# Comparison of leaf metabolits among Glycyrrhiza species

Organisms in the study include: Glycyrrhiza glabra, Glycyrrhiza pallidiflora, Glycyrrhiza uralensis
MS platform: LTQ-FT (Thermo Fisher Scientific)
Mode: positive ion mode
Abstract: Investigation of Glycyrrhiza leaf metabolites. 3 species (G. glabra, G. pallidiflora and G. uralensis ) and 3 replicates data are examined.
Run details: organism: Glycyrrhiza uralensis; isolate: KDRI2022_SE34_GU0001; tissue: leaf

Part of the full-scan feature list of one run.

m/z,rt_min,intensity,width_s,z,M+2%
984.300,30.17,3.8e4,9,-,-
376.035,30.17,3.6e4,81,1,-
613.197,30.17,2.1e4,10,-,-
988.472,30.17,2.1e4,12,-,-
311.995,30.17,2.0e4,29,-,-
989.255,30.20,9.1e4,9,1,-
681.169,30.20,3.3e4,7,-,-
492.228,30.20,2.8e4,10,-,-
989.191,30.20,2.0e4,9,-,-
989.232,30.20,1.7e4,9,-,-
475.218,30.22,7.0e4,13,1,-
457.207,30.22,6.1e4,12,1,-
1107.355,30.22,4.9e4,9,1,-
503.113,30.22,4.3e4,9,2,-
303.050,30.22,3.4e4,6,-,-
808.191,30.22,2.9e4,8,2,-
967.274,30.22,2.7e4,10,-,-
497.183,30.22,2.2e4,11,-,-
345.571,30.25,6.8e4,20,-,-
701.193,30.25,3.1e4,9,-,-
203.723,30.25,2.8e4,6,3,-
1085.371,30.25,2.5e4,8,-,-
1238.342,30.25,2.2e4,10,-,-
359.751,30.25,1.7e4,41,-,-
303.050,30.27,5.8e4,9,-,-
204.058,30.27,2.5e4,6,-,-
935.213,30.30,8.6e4,12,2,-
709.198,30.30,7.9e4,10,1,-
305.570,30.30,5.6e4,12,2,-
465.103,30.30,5.4e4,14,1,-
305.571,30.30,4.9e4,13,2,-
631.138,30.30,4.0e4,14,-,-
316.571,30.30,3.6e4,17,-,-
630.108,30.30,3.6e4,15,2,-
630.125,30.30,3.1e4,10,2,-
1240.290,30.30,2.9e4,9,2,-
950.279,30.30,2.4e4,10,1,-
203.717,30.30,2.1e4,4,-,-
204.052,30.30,2.0e4,7,-,-
633.133,30.32,8.8e4,12,1,8
